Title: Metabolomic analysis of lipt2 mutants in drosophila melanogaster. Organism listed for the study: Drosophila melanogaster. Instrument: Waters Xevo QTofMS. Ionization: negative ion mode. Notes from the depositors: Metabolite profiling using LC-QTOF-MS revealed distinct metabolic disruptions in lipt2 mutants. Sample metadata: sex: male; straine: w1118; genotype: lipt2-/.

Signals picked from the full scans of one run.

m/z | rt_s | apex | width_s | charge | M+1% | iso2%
192.065 | 453 | 3.0e0 | 5 | - | - | -
134.941 | 454 | 1.7e1 | 5 | - | - | -
89.025 | 454 | 1.1e1 | 6 | - | - | -
143.979 | 455 | 6.1e0 | 11 | - | - | -
127.040 | 456 | 1.6e1 | 10 | - | - | -
102.958 | 456 | 1.1e1 | 6 | - | - | -
88.989 | 456 | 1.0e1 | 5 | - | - | -
144.971 | 457 | 6.9e0 | 8 | - | - | -
218.005 | 457 | 6.1e0 | 6 | - | - | -
128.960 | 458 | 2.5e1 | 10 | - | - | -
94.923 | 458 | 7.1e0 | 7 | - | - | -
410.027 | 458 | 6.1e0 | 4 | - | - | -
161.042 | 458 | 5.7e0 | 6 | - | - | -
87.046 | 458 | 2.7e1 | 18 | - | - | -
118.929 | 458 | 2.1e1 | 21 | - | - | -
197.811 | 458 | 2.0e1 | 10 | - | - | -
110.026 | 458 | 5.0e0 | 7 | - | - | -
181.067 | 459 | 1.7e1 | 6 | - | - | -
99.047 | 459 | 9.1e0 | 10 | - | - | -
131.033 | 459 | 7.1e0 | 9 | - | - | -
108.904 | 460 | 2.0e1 | 8 | - | - | -
116.971 | 460 | 1.9e1 | 8 | - | - | -
322.965 | 460 | 5.1e0 | 6 | - | - | -
181.072 | 461 | 2.0e1 | 10 | - | - | -
195.815 | 461 | 1.5e1 | 4 | - | - | -
192.091 | 461 | 7.1e0 | 5 | - | - | -
254.972 | 462 | 8.0e0 | 7 | - | - | -
184.063 | 463 | 1.8e1 | 7 | - | - | -
115.006 | 463 | 1.0e1 | 6 | - | - | -
100.937 | 463 | 9.1e0 | 5 | - | - | -
60.017 | 463 | 9.1e0 | 15 | - | - | -
74.939 | 463 | 8.1e0 | 6 | - | - | -
102.954 | 463 | 7.1e0 | 8 | - | - | -
228.158 | 463 | 5.1e0 | 4 | - | - | -
183.016 | 463 | 3.0e0 | 5 | - | - | -
157.995 | 464 | 2.7e1 | 19 | - | - | -
200.097 | 464 | 2.1e1 | 14 | - | - | -
214.035 | 464 | 1.6e1 | 6 | - | - | -
125.038 | 464 | 8.1e0 | 8 | - | - | -
530.155 | 464 | 2.0e0 | 7 | - | - | -
114.059 | 465 | 7.1e0 | 10 | - | - | -
132.945 | 465 | 2.8e1 | 16 | - | - | -
238.990 | 465 | 6.8e0 | 7 | - | - | -
192.956 | 465 | 5.7e0 | 8 | - | - | -
179.043 | 465 | 5.1e0 | 6 | - | - | -
202.091 | 466 | 1.6e1 | 17 | - | - | -
231.078 | 466 | 1.2e1 | 6 | - | - | -
71.014 | 466 | 5.1e0 | 4 | - | - | -
182.838 | 466 | 3.0e0 | 6 | - | - | -
108.902 | 467 | 2.3e1 | 12 | - | - | -
142.018 | 467 | 2.0e1 | 10 | - | - | -
89.026 | 467 | 1.6e1 | 18 | - | - | -
145.051 | 467 | 1.1e1 | 3 | - | - | -
144.976 | 467 | 1.0e1 | 8 | - | - | -
132.949 | 467 | 3.0e1 | 14 | - | - | -
191.023 | 467 | 9.1e0 | 9 | - | - | -
119.036 | 468 | 2.2e1 | 13 | - | - | -
144.971 | 468 | 9.1e0 | 4 | - | - | -
100.931 | 468 | 8.5e0 | 6 | - | - | -
94.926 | 468 | 5.1e0 | 12 | - | - | -
202.989 | 469 | 1.7e1 | 11 | - | - | -
175.055 | 469 | 7.0e0 | 8 | - | - | -
91.004 | 469 | 3.0e0 | 8 | - | - | -
376.944 | 470 | 1.5e1 | 3 | - | - | -
110.024 | 470 | 6.1e0 | 10 | - | - | -
341.959 | 470 | 5.1e0 | 4 | - | - | -
377.960 | 470 | 3.0e0 | 3 | - | - | -
319.985 | 470 | 2.7e1 | 6 | - | - | -
201.804 | 470 | 9.1e0 | 4 | - | - | -
105.016 | 470 | 4.1e0 | 5 | - | - | -
339.990 | 470 | 4.1e0 | 6 | - | - | -
157.996 | 472 | 1.9e1 | 8 | - | - | -
116.974 | 472 | 1.3e1 | 7 | - | - | -
98.958 | 472 | 2.1e1 | 4 | - | - | -
125.036 | 472 | 5.9e0 | 5 | - | - | -
194.930 | 473 | 3.0e1 | 4 | - | - | -
215.104 | 473 | 1.6e1 | 3 | - | - | -
92.927 | 473 | 6.1e0 | 6 | - | - | -
308.977 | 473 | 4.1e0 | 6 | - | - | -
115.003 | 474 | 8.8e0 | 6 | - | - | -
343.518 | 474 | 2.9e1 | 6 | - | - | -
763.963 | 474 | 1.9e1 | 4 | - | - | -
344.516 | 474 | 4.1e0 | 4 | - | - | -
115.043 | 474 | 4.1e0 | 6 | - | - | -
181.072 | 475 | 2.0e1 | 7 | - | - | -
191.017 | 475 | 1.3e1 | 8 | - | - | -
112.891 | 475 | 3.0e0 | 7 | - | - | -
280.127 | 476 | 2.7e1 | 6 | - | - | -
87.009 | 476 | 2.0e1 | 10 | - | - | -
94.927 | 476 | 6.1e0 | 7 | - | - | -
142.470 | 476 | 3.0e0 | 3 | - | - | -
85.032 | 476 | 3.0e0 | 4 | - | - | -
199.804 | 477 | 2.0e1 | 9 | - | - | -
112.042 | 477 | 9.1e0 | 23 | - | - | -
368.099 | 477 | 3.0e0 | 5 | - | - | -
134.941 | 477 | 8.1e0 | 7 | - | - | -
353.996 | 478 | 6.1e0 | 7 | - | - | -
116.973 | 479 | 2.1e1 | 6 | - | - | -
201.806 | 479 | 5.1e0 | 6 | - | - | -
294.106 | 479 | 3.0e0 | 6 | - | - | -
